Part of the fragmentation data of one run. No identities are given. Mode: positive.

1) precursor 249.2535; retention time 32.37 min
132.1052 100 / 118.1289 30 / 231.1514 13

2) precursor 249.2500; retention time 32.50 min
132.1304 100 / 118.1511 29 / 231.1588 14 / 189.1194 3

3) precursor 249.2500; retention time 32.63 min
132.0729 100 / 118.1316 29 / 231.1105 13

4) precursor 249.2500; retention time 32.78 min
132.1431 100 / 118.1291 29 / 231.1551 13

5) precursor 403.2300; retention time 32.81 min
283.2936 100 / 329.0976 39 / 284.2905 34 / 385.3132 23 / 343.0668 7 / 384.3444 6 / 361.2669 6 / 386.3419 5 / 345.2582 4 / 367.2649 4
359.2330 3

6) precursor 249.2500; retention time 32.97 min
132.1574 100 / 118.1265 28 / 231.1938 12

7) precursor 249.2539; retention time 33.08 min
132.1077 100 / 118.1271 28 / 231.1558 11

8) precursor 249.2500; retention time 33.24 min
132.1267 100 / 118.1003 29 / 231.1673 13

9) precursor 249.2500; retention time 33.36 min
132.1139 100 / 118.1107 29 / 231.1375 12

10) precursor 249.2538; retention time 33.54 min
132.1081 100 / 118.0853 28 / 231.1660 12

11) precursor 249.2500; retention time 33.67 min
132.1519 100 / 118.1426 26 / 231.1756 13

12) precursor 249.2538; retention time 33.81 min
132.1153 100 / 118.1059 29 / 231.1344 12

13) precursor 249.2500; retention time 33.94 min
132.1043 100 / 118.1173 28 / 231.1044 14

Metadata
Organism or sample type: Homo sapiens
Mass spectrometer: LTQ Velos ETD
Method: LC-MS/MS lipidomics, positive mode
Material: blood plasma
Dataset: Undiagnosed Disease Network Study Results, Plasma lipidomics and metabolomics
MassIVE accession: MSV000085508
